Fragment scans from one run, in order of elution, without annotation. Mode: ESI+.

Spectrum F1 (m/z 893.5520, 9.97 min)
539.2407:100 540.2443:34 541.2465:6 615.2550:15 616.2629:7 893.5512:12

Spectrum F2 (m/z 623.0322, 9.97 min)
250.9173:8 269.9360:8 287.9493:11 289.9409:13 290.9329:10 291.9419:9 292.9177:16 350.9460:11 351.9657:11 371.9785:12 393.9731:19 395.9706:7 413.9758:28 415.9818:14 455.9910:16 457.9722:12 475.9888:14 476.9945:7 477.9921:31 540.0087:100 558.0141:29 623.0303:86

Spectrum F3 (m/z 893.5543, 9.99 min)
539.2405:100 540.2436:36 541.2461:6 615.2554:17 616.2610:7 893.5522:13

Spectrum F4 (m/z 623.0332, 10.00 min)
125.9916:9 185.9596:10 287.9490:10 289.9377:9 308.9314:9 309.9472:8 331.9541:9 332.9348:8 333.9363:8 352.9583:8 391.9776:12 393.9700:19 413.9888:10 455.9879:20 457.9709:9 475.9933:32 477.9879:36 540.0074:100 540.9989:11 558.0171:39 621.4149:8 623.0298:70

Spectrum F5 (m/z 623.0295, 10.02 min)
125.9919:11 204.9732:21 226.9815:8 266.9269:8 291.9342:8 333.9555:10 349.9653:9 351.9560:14 373.9599:8 393.9674:15 413.9765:18 415.9702:17 455.9812:29 457.9832:8 475.9964:18 477.9935:47 478.9962:8 540.0055:93 541.0074:21 542.0229:10 558.0166:24 623.0350:100

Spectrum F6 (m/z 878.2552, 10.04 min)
167.0553:59 225.0390:17 239.0938:100 299.0616:31 355.0710:23 359.0285:20 415.0448:20 460.9529:19 475.0023:28 478.9630:20 534.2585:29 535.2601:33 550.0200:18 593.2708:42 594.2745:66 595.2787:95 596.2849:43 637.0909:27 638.0834:18 873.5789:31 874.5753:82 875.5779:30

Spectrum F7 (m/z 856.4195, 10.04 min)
226.0473:14 239.0941:12 240.0998:16 299.0625:13 301.0596:16 357.0652:13 372.8833:100 373.8827:26 374.8878:15 390.8976:61 392.8949:25 396.9185:44 397.9161:30 398.9255:17 414.9293:92 415.9303:28 432.9349:18 438.9676:62 456.9782:68 457.9773:38 480.9633:15 499.0294:17

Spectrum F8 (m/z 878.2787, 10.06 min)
149.0455:32 167.0553:57 221.0839:14 225.0442:13 239.0948:100 240.0965:20 299.0603:29 355.0712:15 359.0309:20 415.0372:18 418.9957:14 460.9515:19 475.0067:20 478.9650:21 549.0218:35 550.0229:21 551.0153:13 594.2756:20 595.2772:43 596.2831:22 637.0945:22 874.5856:32

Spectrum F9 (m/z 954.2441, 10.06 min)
135.0186:29 167.0556:99 221.0821:30 225.0409:26 239.0944:100 240.0923:39 299.0579:22 355.0691:27 475.0002:23 479.9627:30 539.2381:29 594.9327:51 595.9345:26 596.9337:46 608.9915:37 668.9566:23 682.9987:23 684.0084:33 685.0001:29 771.0811:22 772.0789:22 773.0622:18

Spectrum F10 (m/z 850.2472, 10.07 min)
149.0458:22 167.0560:86 225.0441:25 239.0944:100 240.0982:24 299.0630:37 300.0648:10 355.0672:23 359.0319:23 373.0781:8 415.0351:22 460.9488:16 461.9492:12 475.0032:24 476.0025:8 478.9612:48 479.9627:9 480.9659:14 549.0225:28 550.0182:15 551.0222:13 637.0957:14

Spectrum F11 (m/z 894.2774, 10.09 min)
221.0877:4 239.0929:7 539.2405:100 540.2439:33 541.2458:9 615.2542:12 616.2453:6

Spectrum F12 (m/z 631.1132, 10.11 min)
302.9882:3 427.2258:3 629.5148:4 631.1150:100

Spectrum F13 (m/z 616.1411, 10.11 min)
167.0557:29 168.0560:16 169.0525:15 239.0954:49 240.0962:33 241.0926:40 285.0102:21 286.0110:28 287.0072:32 288.0081:18 299.0617:28 300.0624:28 301.0601:41 302.0604:24 355.0693:21 356.0707:35 357.0683:72 358.0684:53 359.0657:26 420.9906:20 421.9933:20 616.1396:100

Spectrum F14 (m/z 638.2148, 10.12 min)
167.0577:39 221.0850:6 225.0475:7 239.0963:48 240.0947:10 266.9961:13 281.0493:12 285.0101:42 287.0049:10 299.0626:28 300.0529:16 303.0225:7 344.9737:11 355.0714:100 356.0718:17 357.0654:22 373.0860:7 400.9763:7 415.0389:13 418.9978:14 635.1121:6 638.2111:12

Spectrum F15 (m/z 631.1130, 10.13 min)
167.0521:3 176.0642:3 628.1653:3 631.1102:100

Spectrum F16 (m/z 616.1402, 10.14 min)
167.0559:36 169.0529:20 239.0944:53 240.0956:43 241.0934:61 242.0938:17 285.0101:32 286.0112:25 287.0076:47 288.0085:22 299.0632:32 300.0615:36 301.0598:59 302.0595:28 355.0688:27 356.0704:46 357.0683:91 358.0692:78 359.0644:38 420.9933:21 421.9942:26 616.1395:100

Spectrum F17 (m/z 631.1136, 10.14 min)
205.1187:3 320.2348:3 628.3970:4 631.1144:100

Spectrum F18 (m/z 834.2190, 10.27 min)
167.0534:9 168.0547:7 223.0635:57 224.0663:12 225.0450:11 281.0503:18 285.0117:26 286.0117:10 297.0840:17 299.0623:76 300.0629:14 303.0277:7 355.0689:100 356.0699:30 357.0771:13 359.0260:36 360.0317:17 361.0280:7 371.1034:29 373.0851:14 429.0898:16 430.0918:9

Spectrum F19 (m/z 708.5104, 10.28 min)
439.2028:17 440.2117:6 495.2667:100 496.2697:31 497.2760:5 551.3288:88 552.3307:38 553.3360:6 607.3901:64 608.3947:29 609.3986:6 663.4536:32 664.4572:16 665.4680:5

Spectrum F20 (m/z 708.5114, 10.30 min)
439.2028:22 440.2069:4 495.2647:96 496.2682:29 497.2724:5 551.3281:100 552.3315:32 553.3349:6 607.3908:71 608.3941:28 609.3968:7 663.4537:36 664.4574:17 665.4581:5

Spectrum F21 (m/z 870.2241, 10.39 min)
224.0632:7 237.0798:43 238.0764:10 239.0759:19 287.0020:9 299.0625:17 300.0627:16 355.0692:18 356.0662:18 357.0641:29 358.0682:16 359.0305:15 360.0424:7 361.0251:15 371.0967:10 430.0877:14 431.0955:12 533.2513:16 592.2646:33 593.2751:100 594.2740:20 870.2272:24

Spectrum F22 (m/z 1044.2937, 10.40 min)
167.0554:75 221.0853:18 225.0415:25 239.0965:100 240.0954:17 241.0914:13 299.0606:33 355.0701:12 475.0043:14 534.9694:15 535.9727:14 549.0248:15 594.9397:17 608.9831:13 610.0039:15 668.9531:24 670.9517:18 683.0042:29 684.0137:19 684.9972:13 771.0753:17 772.0763:19

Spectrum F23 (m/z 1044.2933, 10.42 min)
149.0455:28 167.0557:77 221.0840:23 225.0413:18 239.0959:100 240.0966:29 241.0888:23 281.0535:18 299.0655:19 355.0749:22 418.9920:24 475.0033:19 534.9764:21 594.9407:22 595.9367:18 608.9902:21 623.0381:18 668.9635:34 683.0110:23 684.0069:23 685.0165:19 771.0839:29

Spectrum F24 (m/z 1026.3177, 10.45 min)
299.0602:30 300.0604:10 355.0678:29 357.0736:11 359.0243:16 371.0982:19 429.0829:16 433.0794:10 467.0978:44 468.1047:14 507.0934:24 509.0894:10 541.1215:100 542.1213:64 543.1188:42 544.1159:17 615.1381:29 616.1339:18 617.1443:14 1022.2252:13 1023.2125:19 1024.2040:16

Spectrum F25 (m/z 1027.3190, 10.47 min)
239.0948:14 285.0099:7 299.0593:12 355.0701:38 356.0697:14 357.0654:8 359.0295:19 371.1013:18 372.1027:10 429.0881:15 445.1151:7 467.1028:28 468.1053:11 507.0899:21 508.0994:8 541.1205:100 542.1201:50 543.1177:36 544.1205:15 615.1385:18 616.1376:7 617.1413:8

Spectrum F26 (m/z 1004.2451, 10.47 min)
223.0638:15 285.0088:12 299.0628:29 300.0629:15 301.0602:16 355.0692:65 356.0700:46 357.0675:50 358.0685:18 359.0272:29 360.0273:20 361.0259:19 371.1006:29 372.1015:20 373.0973:25 374.0973:9 429.0869:18 430.0881:18 431.0876:20 432.0860:11 447.1184:9 1004.2435:100

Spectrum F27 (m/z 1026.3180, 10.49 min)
225.0443:10 299.0607:23 301.0592:9 355.0668:29 359.0322:19 371.0999:18 429.0905:9 430.0902:9 433.0753:11 467.1042:35 468.1005:20 507.0904:20 508.0861:9 541.1236:100 542.1167:44 543.1194:40 544.1249:12 615.1391:21 616.1550:12 617.1381:14 618.1362:9 1024.2163:9

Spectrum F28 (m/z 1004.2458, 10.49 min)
167.0540:10 223.0636:14 285.0102:13 299.0628:41 300.0625:20 301.0596:20 355.0700:75 356.0704:62 357.0675:65 358.0690:18 359.0290:35 360.0287:23 361.0269:29 371.1016:35 372.1020:24 373.0975:26 374.0940:12 429.0901:23 430.0878:18 431.0852:28 447.1183:11 1004.2451:100

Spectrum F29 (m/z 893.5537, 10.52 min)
539.2406:100 540.2438:39 541.2482:6 583.2274:5 615.2551:37 616.2585:18 893.5533:29

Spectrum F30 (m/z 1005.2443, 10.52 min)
223.0634:21 225.0489:12 239.0899:12 299.0623:15 300.0721:10 301.0575:15 355.0699:30 356.0720:38 357.0654:45 358.0652:18 359.0294:21 359.0736:11 360.0221:13 361.0257:17 362.0237:11 372.1028:13 373.0925:21 430.0904:18 431.0840:13 432.0871:11 1003.2424:95 1005.2410:100

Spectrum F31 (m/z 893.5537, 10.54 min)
539.2399:100 540.2447:29 541.2480:6 583.2310:5 615.2571:25 616.2606:9 893.5510:24

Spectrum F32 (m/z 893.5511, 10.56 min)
539.2402:100 540.2427:34 541.2484:7 615.2585:29 616.2602:10 893.5552:23

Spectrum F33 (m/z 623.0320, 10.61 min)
204.9689:10 247.9299:10 270.9424:9 289.9431:10 290.9278:9 292.9405:10 308.9966:8 311.9503:9 331.9514:12 391.9670:8 393.9709:44 414.9626:10 415.9635:9 433.9856:9 455.9861:16 457.9906:11 477.9877:25 540.0033:71 540.9946:10 558.0218:24 621.4173:10 623.0322:100

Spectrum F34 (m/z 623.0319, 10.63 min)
125.0052:11 167.0597:11 269.9324:12 291.9413:12 310.2959:11 318.0972:10 329.9550:16 331.9516:26 333.9385:11 351.9579:16 373.9660:17 393.9694:29 413.9724:18 415.9734:15 455.9868:31 475.9918:24 477.9882:55 540.0081:100 541.0107:20 558.0182:60 621.3293:11 623.0320:81

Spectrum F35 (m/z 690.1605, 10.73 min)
167.0552:47 169.0523:18 225.0427:36 226.0425:19 227.0400:22 239.0947:46 240.0948:30 241.0928:35 300.0609:21 301.0586:25 356.0695:29 357.0659:45 358.0672:29 359.0270:52 360.0271:65 361.0259:97 362.0258:55 363.0251:24 430.0881:20 431.0854:40 432.0864:31 690.1580:100

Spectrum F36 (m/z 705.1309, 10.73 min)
303.0294:5 305.2201:5 311.0462:6 351.1602:6 437.9179:5 499.3109:7 705.1349:100

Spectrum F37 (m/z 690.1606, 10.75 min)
167.0554:35 225.0421:33 226.0440:24 227.0401:21 239.0945:46 240.0953:32 241.0923:42 287.0085:20 299.0609:20 301.0601:22 355.0685:20 356.0705:21 357.0678:44 358.0677:28 359.0278:43 360.0282:48 361.0257:100 362.0271:50 363.0228:22 431.0857:36 432.0867:34 690.1569:90

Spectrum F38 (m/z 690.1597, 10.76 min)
167.0553:46 225.0433:37 226.0446:22 227.0409:35 239.0944:56 240.0959:47 241.0932:37 287.0083:19 301.0610:22 355.0694:20 356.0699:28 357.0679:45 358.0674:30 359.0290:56 360.0281:64 361.0266:100 362.0263:71 363.0241:24 430.0866:21 431.0838:41 432.0876:34 690.1573:95

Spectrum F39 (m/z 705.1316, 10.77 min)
437.1828:5 495.2638:10 551.3101:6 551.3473:5 580.9563:6 607.4021:9 638.2094:6 705.1307:100

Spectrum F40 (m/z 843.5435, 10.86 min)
503.2449:54 504.2470:20 521.2569:22 522.2523:6 564.2390:5 565.2425:100 566.2433:26 567.2463:9

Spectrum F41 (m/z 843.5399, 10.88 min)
491.2172:6 503.2459:59 504.2441:8 506.2545:5 521.2551:14 564.2313:6 565.2440:100 566.2483:28 567.2484:9 843.5467:8

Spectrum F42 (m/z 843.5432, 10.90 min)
491.1985:6 503.2426:51 504.2547:15 521.2527:14 522.2432:4 564.2493:4 565.2471:100 566.2524:28 567.2517:11

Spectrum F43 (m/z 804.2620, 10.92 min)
237.0789:100 238.0782:19 239.0767:10 311.0975:6

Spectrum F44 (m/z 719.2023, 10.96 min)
120.9704:6 225.0467:7 237.0802:100 238.0783:33 239.0789:36 240.0779:7 269.2614:5 301.0564:5 311.1028:14 313.0891:5 356.0742:5 473.2952:5 719.2099:13

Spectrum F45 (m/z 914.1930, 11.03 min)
223.0633:40 224.0641:19 225.0434:30 285.0085:28 299.0622:63 300.0645:41 301.0601:55 302.0598:21 355.0698:100 356.0703:71 357.0682:92 358.0709:28 359.0281:39 360.0301:36 361.0280:47 371.1002:29 372.1013:31 373.0954:37 429.0926:18 430.0918:21 431.0861:36 914.1942:88

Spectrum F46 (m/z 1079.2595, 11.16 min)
223.0639:22 225.0437:26 299.0609:48 300.0625:40 301.0633:41 355.0696:92 356.0684:72 357.0690:99 358.0655:31 359.0293:51 360.0246:31 361.0275:39 371.1018:49 372.0994:39 373.0981:67 374.0958:27 429.0884:29 430.0857:29 431.0866:42 432.0916:22 1077.2561:98 1079.2556:100

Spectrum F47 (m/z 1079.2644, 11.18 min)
223.0626:33 299.0618:38 300.0605:29 301.0585:26 355.0703:80 356.0691:65 357.0668:73 358.0680:30 359.0276:39 360.0309:25 361.0258:32 371.0991:48 372.1039:37 373.0969:46 374.0965:27 429.0820:25 430.0877:29 431.0879:33 445.1166:21 447.1236:28 1077.2653:82 1079.2568:100

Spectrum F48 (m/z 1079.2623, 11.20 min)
223.0640:31 239.0941:17 287.0034:16 299.0611:51 300.0630:40 301.0616:21 355.0699:100 356.0706:48 357.0672:93 358.0680:38 359.0276:40 360.0304:28 361.0251:31 371.1021:34 372.1047:50 373.0971:62 374.0950:20 430.0899:34 431.0863:49 446.1254:17 1077.2634:98 1079.2567:90

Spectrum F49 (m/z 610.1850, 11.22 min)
149.0450:9 167.0543:52 221.0833:15 239.0951:62 240.0962:20 281.0536:13 285.0104:62 286.0078:9 299.0612:55 300.0589:9 301.0608:15 303.0193:11 344.9789:14 345.9758:9 355.0694:100 356.0744:35 357.0667:16 373.0835:10 400.9813:9 415.0349:9 416.0372:15 418.9964:24

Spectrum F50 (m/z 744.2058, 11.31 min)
149.0462:19 167.0552:46 225.0425:36 226.0509:8 239.0957:30 240.0919:8 281.0520:19 299.0639:100 300.0599:33 341.0225:14 344.9752:10 355.0742:23 356.0638:11 359.0271:59 360.0322:15 361.0247:10 415.0370:33 416.0301:19 429.0867:11 430.0791:19 503.1043:7 504.1352:7

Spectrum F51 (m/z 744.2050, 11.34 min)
167.0545:41 225.0442:20 239.0943:28 281.0522:12 285.0123:10 295.1050:10 299.0625:100 300.0656:31 301.0591:17 344.9743:12 355.0638:19 356.0717:15 359.0285:49 360.0345:21 361.0223:15 415.0347:24 416.0359:11 417.0414:9 429.0901:16 430.0915:10 475.0056:9 503.1011:11

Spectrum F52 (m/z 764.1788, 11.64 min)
167.0554:70 168.0565:21 225.0432:41 226.0417:19 227.0391:22 239.0946:59 240.0961:32 241.0918:28 299.0617:100 300.0629:69 301.0595:86 302.0591:38 355.0703:21 356.0686:22 357.0686:26 359.0276:44 360.0285:33 361.0262:56 362.0262:25 417.0360:39 431.0879:25 764.1769:74

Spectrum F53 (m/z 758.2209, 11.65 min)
149.0447:12 167.0554:44 221.0834:7 225.0428:28 239.0943:44 240.0952:8 281.0512:16 285.0089:9 299.0609:100 300.0615:24 301.0591:15 341.0168:8 344.9754:12 355.0691:27 356.0687:9 359.0273:59 360.0287:16 361.0255:11 415.0355:27 416.0360:11 429.0876:16 503.1065:11

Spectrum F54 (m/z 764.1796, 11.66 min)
167.0555:68 169.0537:17 225.0432:39 226.0432:18 227.0426:18 239.0950:47 240.0961:25 241.0915:32 299.0615:100 300.0623:67 301.0597:79 302.0604:28 346.9733:16 357.0681:25 359.0280:34 360.0279:36 361.0261:58 362.0288:22 416.0379:17 417.0338:32 431.0871:20 764.1758:66

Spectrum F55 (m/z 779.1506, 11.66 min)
165.0748:6 227.0269:6 320.9520:5 592.2670:5 651.4200:7 775.5576:5 779.1498:100

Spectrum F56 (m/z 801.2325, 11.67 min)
167.0567:34 225.0423:21 239.0961:30 240.0953:13 281.0509:12 285.0072:7 299.0624:100 300.0622:27 301.0602:18 341.0144:9 344.9792:14 355.0708:21 356.0715:6 359.0304:54 360.0300:14 361.0268:12 415.0382:20 416.0368:9 417.0362:8 429.0878:16 430.0897:6 503.1111:12

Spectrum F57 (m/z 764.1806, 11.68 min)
167.0560:63 168.0567:23 169.0528:22 225.0431:34 227.0403:24 239.0951:58 240.0948:22 241.0927:27 299.0622:99 300.0640:68 301.0599:87 302.0605:31 355.0684:19 356.0704:18 357.0665:30 359.0288:45 360.0300:43 361.0266:65 362.0271:28 417.0343:33 431.0858:19 764.1771:100

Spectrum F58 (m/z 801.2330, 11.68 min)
167.0553:37 168.0559:8 225.0412:19 226.0441:7 239.0958:42 240.0987:7 281.0497:15 285.0115:10 299.0625:100 300.0623:36 301.0583:11 341.0168:6 344.9779:12 355.0655:21 359.0305:51 360.0285:13 361.0273:11 415.0372:27 416.0372:10 417.0319:8 429.0866:17 503.1080:7

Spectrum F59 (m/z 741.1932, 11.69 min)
147.0677:13 149.0448:11 167.0560:33 168.0529:8 225.0421:27 239.0956:37 240.0946:13 281.0493:13 282.0472:7 299.0624:100 300.0658:34 301.0590:8 303.0206:9 341.0186:11 342.9953:8 344.9786:15 355.0778:8 359.0315:46 360.0328:21 415.0395:18 417.0369:10 429.0860:10

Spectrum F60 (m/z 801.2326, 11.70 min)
149.0453:10 167.0557:56 221.0821:8 225.0436:31 226.0434:11 239.0962:42 240.0965:10 281.0507:11 285.0084:8 299.0623:100 300.0631:40 301.0583:19 341.0139:9 344.9726:15 355.0680:24 359.0283:52 360.0321:23 361.0302:11 415.0367:19 429.0909:12 430.0937:10 503.1050:9

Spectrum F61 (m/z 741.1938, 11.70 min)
147.0679:7 149.0443:14 167.0577:59 168.0531:7 221.0806:8 223.0590:8 225.0467:17 239.0935:46 281.0492:10 299.0602:100 300.0615:27 301.0561:19 303.0197:9 341.0157:7 344.9764:24 355.0662:14 359.0287:69 360.0215:9 361.0243:10 415.0345:17 429.0860:8 474.9942:6

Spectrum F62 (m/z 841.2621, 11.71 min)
98.0714:16 101.0718:100 102.0746:14 219.2639:5 245.9719:5 839.3514:6

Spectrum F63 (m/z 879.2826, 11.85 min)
181.0718:4 237.0790:100 238.0791:22 239.0771:10

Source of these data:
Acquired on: maXis
Study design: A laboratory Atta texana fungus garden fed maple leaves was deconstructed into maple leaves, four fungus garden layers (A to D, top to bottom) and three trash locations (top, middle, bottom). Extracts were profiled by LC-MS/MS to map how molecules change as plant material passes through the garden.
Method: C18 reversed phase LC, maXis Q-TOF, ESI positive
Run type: blank
Study: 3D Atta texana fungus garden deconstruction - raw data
